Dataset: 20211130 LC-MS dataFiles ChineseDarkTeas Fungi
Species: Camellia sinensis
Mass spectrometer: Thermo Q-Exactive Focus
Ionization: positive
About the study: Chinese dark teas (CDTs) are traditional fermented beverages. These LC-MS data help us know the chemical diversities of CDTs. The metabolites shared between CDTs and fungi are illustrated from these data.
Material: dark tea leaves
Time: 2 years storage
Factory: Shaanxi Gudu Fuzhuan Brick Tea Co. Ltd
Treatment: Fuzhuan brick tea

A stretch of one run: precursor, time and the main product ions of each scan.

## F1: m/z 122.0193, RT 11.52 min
peaks = [(122.019, 100), (79.018, 47), (97.008, 39), (56.965, 30), (88.023, 23), (99.003, 13), (70.013, 11), (78.997, 9), (104.009, 3), (80.993, 3)]

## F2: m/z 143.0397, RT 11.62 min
peaks = [(79.018, 100), (120.024, 79), (56.965, 49), (88.023, 48), (70.013, 29), (97.008, 22), (78.997, 19), (114.115, 8), (102.022, 6), (60.987, 6)]

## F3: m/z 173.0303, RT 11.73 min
peaks = [(150.014, 100), (122.020, 72), (99.003, 27), (132.004, 20), (97.008, 8), (104.009, 5), (80.993, 4), (126.998, 3), (173.030, 2)]

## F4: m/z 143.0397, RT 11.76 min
peaks = [(79.018, 100), (120.024, 59), (56.965, 47), (70.013, 44), (88.023, 38), (97.008, 17), (78.997, 15), (60.987, 6), (114.116, 6), (61.008, 4)]

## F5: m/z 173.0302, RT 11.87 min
peaks = [(150.014, 100), (122.019, 69), (132.004, 23), (99.003, 19), (80.993, 14), (104.009, 7), (152.858, 3)]

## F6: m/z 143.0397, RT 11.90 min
peaks = [(79.018, 100), (120.024, 63), (56.965, 42), (88.023, 33), (70.013, 31), (97.008, 19), (78.997, 14), (114.115, 6), (60.987, 6), (61.008, 3)]

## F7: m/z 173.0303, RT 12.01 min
peaks = [(150.014, 100), (122.019, 63), (99.004, 24), (132.004, 17), (104.009, 10), (80.993, 5), (60.925, 2), (148.977, 2), (149.978, 2)]

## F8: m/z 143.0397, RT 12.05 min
peaks = [(79.018, 100), (120.024, 42), (88.023, 39), (56.965, 33), (70.013, 29), (97.008, 20), (114.115, 6), (78.997, 6), (61.008, 5), (60.958, 4)]

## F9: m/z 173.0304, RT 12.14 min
peaks = [(150.014, 100), (122.019, 68), (99.003, 31), (132.004, 22), (80.993, 6), (104.009, 6), (97.008, 4), (173.031, 3), (126.998, 3)]

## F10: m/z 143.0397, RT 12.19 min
peaks = [(79.018, 100), (88.023, 40), (120.024, 36), (56.965, 32), (70.013, 29), (97.008, 19), (114.116, 7), (61.007, 5), (78.997, 4), (102.022, 3)]

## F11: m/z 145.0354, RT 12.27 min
peaks = [(122.020, 100), (97.008, 11), (78.997, 10), (60.987, 5), (104.009, 5), (99.004, 4), (80.993, 3)]

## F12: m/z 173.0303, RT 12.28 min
peaks = [(150.014, 100), (122.019, 87), (99.004, 27), (132.004, 23), (104.009, 13), (80.993, 6), (78.997, 4), (97.008, 3), (57.037, 3)]

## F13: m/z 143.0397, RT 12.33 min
peaks = [(79.018, 100), (88.023, 38), (120.024, 33), (56.965, 30), (70.013, 28), (97.008, 17), (114.115, 5), (78.997, 4), (61.007, 4), (102.013, 3)]

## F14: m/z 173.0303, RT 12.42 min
peaks = [(150.014, 100), (122.019, 57), (99.003, 26), (132.004, 19), (104.009, 7), (80.993, 7)]

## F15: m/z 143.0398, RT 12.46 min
peaks = [(79.018, 100), (120.024, 45), (56.965, 44), (88.023, 41), (70.013, 37), (97.008, 12), (78.997, 10), (60.987, 6), (114.115, 4)]

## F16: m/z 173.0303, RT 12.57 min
peaks = [(150.014, 100), (122.020, 75), (132.004, 25), (99.004, 23), (80.993, 12), (104.009, 6), (160.990, 3), (133.017, 3), (51.904, 3)]

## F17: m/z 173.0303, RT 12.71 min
peaks = [(150.014, 100), (122.019, 76), (99.003, 29), (132.004, 19), (97.008, 7), (104.008, 5), (80.993, 4), (173.031, 2)]

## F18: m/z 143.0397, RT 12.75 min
peaks = [(79.018, 100), (88.023, 38), (56.965, 32), (70.013, 29), (120.024, 27), (97.008, 14), (61.007, 5), (114.115, 4), (78.997, 3), (60.958, 3)]

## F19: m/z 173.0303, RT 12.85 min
peaks = [(150.014, 100), (122.019, 73), (99.004, 23), (132.004, 21), (80.993, 8), (104.009, 4), (78.997, 3), (154.816, 2)]

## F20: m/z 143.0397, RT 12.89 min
peaks = [(79.018, 100), (88.023, 38), (56.965, 35), (70.013, 28), (120.024, 26), (97.008, 13), (61.007, 5), (114.115, 4), (78.997, 4), (60.958, 2)]

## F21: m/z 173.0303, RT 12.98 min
peaks = [(150.014, 100), (122.019, 56), (99.004, 24), (132.004, 23), (80.993, 11), (104.009, 6), (121.947, 3)]

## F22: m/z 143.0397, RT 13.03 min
peaks = [(79.018, 100), (88.023, 38), (56.965, 31), (70.013, 27), (120.024, 22), (97.008, 12), (61.008, 5), (114.116, 4), (78.997, 3), (60.958, 3)]

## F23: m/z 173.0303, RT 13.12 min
peaks = [(150.014, 100), (122.019, 71), (99.004, 34), (132.004, 23), (104.009, 12), (80.993, 11)]

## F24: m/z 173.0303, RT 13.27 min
peaks = [(150.014, 100), (122.019, 61), (132.004, 26), (99.004, 25), (104.009, 12), (80.993, 7), (95.099, 3), (120.153, 3), (79.937, 3), (53.035, 2)]

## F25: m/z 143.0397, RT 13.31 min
peaks = [(79.018, 100), (88.023, 38), (56.965, 34), (70.013, 29), (120.024, 20), (97.008, 10), (61.007, 5), (78.998, 3), (114.115, 3), (102.013, 2)]

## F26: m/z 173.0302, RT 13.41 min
peaks = [(150.014, 100), (122.020, 74), (132.004, 19), (99.003, 18), (104.009, 11), (80.993, 6), (140.086, 3), (106.847, 3), (65.957, 2)]

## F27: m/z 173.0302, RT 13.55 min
peaks = [(150.014, 100), (122.019, 87), (132.004, 26), (99.003, 25), (80.993, 11), (104.009, 10), (148.889, 3)]

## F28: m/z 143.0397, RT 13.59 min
peaks = [(79.018, 100), (88.023, 34), (56.965, 31), (70.013, 28), (120.024, 20), (97.008, 10), (61.007, 4), (114.115, 3), (60.958, 3), (78.997, 3)]

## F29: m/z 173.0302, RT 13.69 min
peaks = [(150.014, 100), (122.019, 74), (99.003, 24), (132.004, 22), (80.993, 7), (104.009, 5)]

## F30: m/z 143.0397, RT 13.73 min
peaks = [(79.018, 100), (88.023, 39), (56.965, 32), (70.013, 31), (120.024, 20), (97.008, 10), (61.007, 4), (78.997, 3), (114.115, 3)]

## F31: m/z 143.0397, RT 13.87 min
peaks = [(79.018, 100), (88.023, 37), (56.965, 34), (70.013, 32), (120.024, 21), (97.008, 11), (61.007, 5), (114.115, 3), (60.958, 3), (78.997, 2)]

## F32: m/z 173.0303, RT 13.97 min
peaks = [(150.014, 100), (122.019, 78), (99.003, 30), (132.004, 22), (97.008, 6), (80.993, 6), (104.009, 6), (173.030, 4), (126.998, 4), (78.997, 2)]

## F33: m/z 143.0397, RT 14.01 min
peaks = [(79.018, 100), (88.023, 32), (56.965, 30), (70.013, 28), (120.024, 19), (97.008, 9), (61.007, 5), (78.997, 3), (114.115, 3), (60.958, 2)]

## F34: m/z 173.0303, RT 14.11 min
peaks = [(150.014, 100), (122.019, 78), (99.003, 31), (132.004, 20), (97.008, 7), (80.993, 5), (173.030, 5), (104.009, 5), (145.035, 2), (78.997, 2)]

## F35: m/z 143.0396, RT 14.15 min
peaks = [(79.018, 100), (88.023, 33), (56.965, 30), (70.013, 26), (120.024, 18), (97.008, 8), (61.007, 5), (78.997, 3)]

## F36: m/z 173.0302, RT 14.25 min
peaks = [(150.014, 100), (122.019, 77), (99.003, 31), (132.004, 20), (97.008, 9), (80.993, 5), (104.009, 5), (173.030, 4), (126.998, 3), (149.979, 2)]

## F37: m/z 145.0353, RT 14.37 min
peaks = [(122.019, 100), (97.008, 10), (78.997, 10), (60.987, 6), (104.009, 5), (99.003, 5), (80.993, 4), (145.036, 2)]

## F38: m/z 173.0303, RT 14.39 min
peaks = [(150.014, 100), (122.019, 75), (99.003, 29), (132.004, 21), (97.008, 7), (104.009, 5), (80.993, 4), (173.030, 4), (126.998, 3), (145.035, 3)]

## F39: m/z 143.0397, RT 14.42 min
peaks = [(79.018, 100), (88.023, 34), (56.965, 31), (70.013, 28), (120.024, 17), (97.008, 9), (61.007, 6), (78.997, 3), (60.958, 2)]

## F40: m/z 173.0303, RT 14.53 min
peaks = [(150.014, 100), (122.019, 75), (99.003, 30), (132.004, 20), (97.008, 8), (80.993, 6), (104.009, 6), (173.030, 4), (126.999, 3), (78.997, 2)]

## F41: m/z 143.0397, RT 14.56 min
peaks = [(79.018, 100), (88.023, 33), (70.013, 30), (56.965, 30), (120.024, 16), (97.008, 8), (61.007, 5), (60.958, 2), (114.116, 2)]

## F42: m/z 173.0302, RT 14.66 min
peaks = [(150.014, 100), (122.019, 74), (99.003, 29), (132.004, 23), (97.008, 7), (104.009, 5), (80.993, 5), (173.030, 5), (126.999, 3), (78.997, 3)]

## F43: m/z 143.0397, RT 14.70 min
peaks = [(79.018, 100), (88.023, 34), (56.965, 31), (70.013, 30), (120.024, 15), (97.008, 7), (61.008, 4), (78.998, 2)]

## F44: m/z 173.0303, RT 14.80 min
peaks = [(150.014, 100), (122.019, 71), (99.003, 26), (132.004, 19), (97.008, 7), (104.009, 5), (173.031, 5), (80.993, 5), (78.997, 3), (126.998, 2)]

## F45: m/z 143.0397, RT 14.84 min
peaks = [(79.018, 100), (88.023, 41), (56.965, 35), (70.013, 24), (120.024, 14), (97.008, 6), (61.008, 4), (60.958, 3), (78.997, 2)]

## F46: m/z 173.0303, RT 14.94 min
peaks = [(150.014, 100), (122.019, 78), (99.003, 31), (132.004, 20), (97.008, 7), (173.030, 5), (80.993, 4), (104.008, 4), (149.979, 2), (145.035, 2)]

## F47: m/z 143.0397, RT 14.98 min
peaks = [(79.018, 100), (88.023, 32), (56.965, 29), (70.013, 29), (120.024, 12), (97.008, 6), (61.007, 5), (60.958, 3)]

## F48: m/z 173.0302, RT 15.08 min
peaks = [(150.014, 100), (122.019, 78), (99.003, 32), (132.004, 20), (97.008, 9), (104.009, 7), (173.031, 4), (80.993, 4), (148.977, 3), (149.980, 3)]

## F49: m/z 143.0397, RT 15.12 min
peaks = [(79.018, 100), (88.023, 32), (56.965, 30), (70.013, 29), (120.024, 11), (61.007, 5), (97.008, 5)]

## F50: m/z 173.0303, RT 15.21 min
peaks = [(150.014, 100), (122.019, 75), (99.003, 32), (132.004, 23), (97.008, 9), (104.009, 6), (80.993, 5), (173.030, 5), (149.979, 3), (126.998, 3)]

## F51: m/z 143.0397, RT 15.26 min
peaks = [(79.018, 100), (88.023, 36), (56.965, 33), (70.013, 32), (120.024, 8), (61.007, 6), (97.008, 4)]

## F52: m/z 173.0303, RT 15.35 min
peaks = [(150.014, 100), (122.020, 85), (99.004, 28), (132.004, 27), (104.009, 14), (80.993, 13), (97.008, 4)]

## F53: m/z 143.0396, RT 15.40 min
peaks = [(79.018, 100), (56.965, 32), (88.023, 31), (70.013, 31), (120.024, 7), (61.007, 6), (97.008, 3)]

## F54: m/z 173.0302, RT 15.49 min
peaks = [(150.014, 100), (122.019, 83), (99.003, 34), (132.004, 21), (97.008, 8), (104.009, 7), (173.031, 6), (80.993, 5)]

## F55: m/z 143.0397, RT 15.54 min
peaks = [(79.018, 100), (70.013, 34), (56.965, 30), (88.023, 30), (120.024, 6), (61.008, 5), (97.008, 3), (102.034, 2)]

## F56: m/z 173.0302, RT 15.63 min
peaks = [(150.014, 100), (122.019, 83), (99.003, 27), (132.004, 20), (173.030, 7), (97.008, 7), (104.008, 5), (80.993, 5), (126.998, 4), (149.980, 3)]

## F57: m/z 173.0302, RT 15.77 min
peaks = [(150.014, 100), (122.019, 74), (99.004, 30), (132.004, 21), (173.030, 8), (97.008, 8), (104.009, 7), (80.993, 5), (145.035, 3), (78.997, 3)]

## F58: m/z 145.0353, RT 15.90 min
peaks = [(122.019, 100), (97.008, 12), (78.997, 12), (60.987, 7), (104.009, 6), (99.003, 5), (121.966, 5), (81.015, 2), (80.993, 2)]

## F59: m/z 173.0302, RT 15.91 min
peaks = [(150.014, 100), (122.019, 74), (99.003, 30), (132.004, 22), (97.008, 8), (173.030, 6), (104.009, 5), (80.993, 4), (145.035, 4)]

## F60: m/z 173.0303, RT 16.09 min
peaks = [(150.014, 100), (122.019, 74), (132.004, 21), (99.003, 10), (80.993, 7)]

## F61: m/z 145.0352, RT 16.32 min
peaks = [(122.019, 100), (97.008, 20), (121.966, 12), (81.014, 8), (145.035, 7), (62.929, 6), (99.003, 6), (104.009, 4), (78.997, 4), (100.112, 3)]

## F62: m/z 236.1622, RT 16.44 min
peaks = [(236.162, 100), (195.088, 25), (195.115, 13), (138.067, 13), (98.014, 2), (50.990, 1)]

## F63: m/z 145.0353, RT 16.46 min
peaks = [(122.019, 100), (121.966, 20), (97.008, 19), (62.929, 10), (145.036, 9), (81.015, 8), (99.003, 7), (100.112, 6), (78.997, 5), (104.009, 4)]

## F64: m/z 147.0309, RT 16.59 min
peaks = [(124.015, 100), (142.026, 17), (147.031, 10), (97.008, 9), (123.965, 4), (78.997, 4), (99.003, 4), (122.020, 3), (106.004, 2), (64.927, 2)]

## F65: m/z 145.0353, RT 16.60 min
peaks = [(122.019, 100), (121.966, 30), (97.008, 17), (62.929, 16), (81.015, 10), (145.035, 8), (99.003, 6), (100.112, 5), (90.020, 5), (78.997, 5)]

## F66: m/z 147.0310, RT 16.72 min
peaks = [(124.015, 100), (142.026, 20), (147.031, 11), (97.008, 10), (123.965, 7), (99.003, 4), (64.928, 3), (106.005, 3), (122.019, 2), (78.997, 2)]

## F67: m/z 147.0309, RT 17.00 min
peaks = [(124.015, 100), (142.026, 19), (123.965, 17), (147.031, 15), (97.008, 11), (64.928, 11), (99.004, 5), (119.086, 5), (122.020, 3), (91.054, 3)]

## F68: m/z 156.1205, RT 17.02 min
peaks = [(105.073, 100), (77.042, 40), (133.105, 26), (59.032, 14), (75.026, 5), (93.037, 5), (87.062, 5), (124.138, 3)]

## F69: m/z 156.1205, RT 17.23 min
peaks = [(105.073, 100), (77.042, 28), (133.104, 26), (59.032, 11), (75.026, 4), (93.037, 3), (87.063, 3), (80.958, 2), (121.923, 2)]

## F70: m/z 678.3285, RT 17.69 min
peaks = [(121.065, 100), (357.182, 78), (678.330, 39), (341.187, 7), (422.960, 7), (671.581, 7), (155.059, 6), (115.105, 6)]

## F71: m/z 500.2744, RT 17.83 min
peaks = [(500.272, 100), (457.232, 58), (439.221, 17), (67.055, 4), (318.240, 4), (447.698, 4), (193.771, 3), (466.124, 3), (145.132, 3), (252.866, 3)]

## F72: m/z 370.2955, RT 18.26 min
peaks = [(303.175, 100), (277.159, 88), (321.186, 72), (231.117, 42), (233.133, 38), (219.117, 34), (218.109, 26), (205.102, 20), (232.125, 16), (259.149, 13)]

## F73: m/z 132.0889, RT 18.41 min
peaks = [(89.002, 100), (88.004, 73), (98.007, 59), (97.010, 49), (132.089, 39), (115.964, 35), (117.960, 27), (100.014, 15), (118.968, 12), (79.997, 10)]

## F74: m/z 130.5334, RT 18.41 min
peaks = [(87.004, 100), (113.964, 32), (77.999, 25), (96.010, 7), (90.948, 3), (72.937, 3), (68.994, 3), (108.958, 2)]

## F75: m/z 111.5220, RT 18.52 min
peaks = [(88.004, 100), (89.002, 44), (100.012, 24), (97.010, 23), (98.007, 19), (74.099, 12), (57.935, 12), (91.006, 12), (61.052, 9)]

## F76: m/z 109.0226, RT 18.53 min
peaks = [(86.007, 100), (77.001, 21), (95.012, 7), (67.055, 6), (88.953, 6), (109.023, 3), (67.996, 3), (70.942, 3), (81.070, 2), (74.998, 2)]

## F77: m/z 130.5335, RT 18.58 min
peaks = [(87.004, 100), (113.964, 33), (77.999, 25), (96.010, 6), (72.937, 4), (90.948, 3), (68.994, 2)]

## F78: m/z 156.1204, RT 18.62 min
peaks = [(105.073, 100), (77.042, 35), (133.105, 23), (59.032, 18), (87.063, 4), (93.037, 4), (75.026, 4)]

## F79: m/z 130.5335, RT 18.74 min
peaks = [(87.004, 100), (113.964, 33), (77.999, 22), (96.010, 7), (72.937, 4), (90.948, 2), (68.994, 2)]

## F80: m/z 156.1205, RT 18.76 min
peaks = [(105.073, 100), (77.042, 36), (133.105, 28), (93.037, 12), (128.089, 10), (87.063, 5), (115.094, 5), (156.121, 5), (59.031, 5), (62.990, 4)]

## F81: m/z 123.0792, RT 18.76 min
peaks = [(82.053, 100), (123.081, 92), (91.781, 13), (61.606, 13), (67.240, 12)]

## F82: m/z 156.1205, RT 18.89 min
peaks = [(105.073, 100), (77.042, 38), (133.105, 25), (93.037, 13), (128.089, 11), (59.031, 7), (87.062, 7), (115.095, 5), (156.121, 4), (81.001, 4)]

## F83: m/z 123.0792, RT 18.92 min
peaks = [(82.053, 100), (123.080, 15), (81.070, 3)]

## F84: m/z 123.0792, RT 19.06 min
peaks = [(82.053, 100), (123.080, 13), (81.070, 2)]

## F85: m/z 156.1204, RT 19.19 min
peaks = [(105.073, 100), (77.042, 36), (133.105, 30), (93.037, 13), (128.089, 11), (59.032, 7), (87.062, 6), (62.990, 5), (156.121, 4), (115.095, 4)]

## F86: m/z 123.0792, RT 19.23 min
peaks = [(82.053, 100), (123.080, 13), (51.025, 3)]

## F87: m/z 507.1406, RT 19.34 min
peaks = [(507.141, 100), (123.024, 44), (123.035, 16), (190.904, 3), (197.924, 3), (113.040, 3), (287.740, 3), (396.666, 3), (390.761, 3), (351.920, 2)]

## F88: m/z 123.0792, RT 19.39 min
peaks = [(82.053, 100), (123.080, 10), (81.070, 2)]

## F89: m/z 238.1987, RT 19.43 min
peaks = [(133.105, 100), (215.183, 54), (91.058, 48), (77.042, 42), (59.032, 21), (73.047, 20), (238.198, 20), (156.121, 19), (61.011, 18), (93.037, 17)]

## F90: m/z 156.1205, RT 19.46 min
peaks = [(105.073, 100), (77.042, 43), (133.105, 29), (93.037, 13), (128.089, 12), (59.032, 8), (87.063, 8), (115.094, 6), (62.990, 5), (81.000, 5)]

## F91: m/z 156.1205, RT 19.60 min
peaks = [(105.073, 100), (77.042, 42), (133.105, 27), (93.037, 13), (128.089, 12), (59.032, 7), (87.063, 6), (115.094, 6), (98.048, 5), (62.990, 5)]

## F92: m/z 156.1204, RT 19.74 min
peaks = [(105.073, 100), (77.042, 38), (133.104, 30), (93.037, 14), (128.089, 13), (98.048, 7), (59.032, 6), (87.062, 6), (139.074, 5), (81.001, 5)]

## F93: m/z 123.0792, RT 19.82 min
peaks = [(82.053, 100), (123.080, 11), (68.029, 3)]

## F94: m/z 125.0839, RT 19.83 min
peaks = [(125.083, 100), (84.045, 97), (83.060, 43), (97.076, 35), (84.064, 31), (70.065, 30)]

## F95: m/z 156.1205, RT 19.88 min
peaks = [(105.073, 100), (77.042, 39), (133.105, 28), (93.037, 14), (128.089, 12), (139.074, 12), (98.048, 11), (59.031, 7), (156.122, 5), (87.063, 4)]

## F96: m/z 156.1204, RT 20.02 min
peaks = [(105.073, 100), (77.042, 37), (133.105, 25), (98.048, 14), (93.037, 12), (128.089, 12), (139.074, 10), (59.031, 6), (115.094, 6), (87.063, 5)]

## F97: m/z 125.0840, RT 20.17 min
peaks = [(125.083, 100), (84.045, 48), (83.061, 44), (84.064, 22), (70.066, 17), (97.076, 16), (56.050, 15)]

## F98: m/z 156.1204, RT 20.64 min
peaks = [(105.073, 100), (77.042, 36), (133.105, 32), (98.048, 22), (139.074, 9), (87.063, 8), (75.026, 7), (93.037, 6), (59.032, 6), (128.089, 6)]

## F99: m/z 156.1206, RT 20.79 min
peaks = [(105.073, 100), (77.042, 47), (133.104, 29), (59.032, 14), (98.048, 12), (139.074, 7), (87.062, 5), (93.037, 4), (128.089, 4)]

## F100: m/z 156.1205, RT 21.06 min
peaks = [(105.073, 100), (77.042, 32), (133.105, 30), (98.048, 15), (59.031, 13), (139.074, 9), (93.037, 7), (63.903, 4), (56.050, 3), (74.915, 3)]
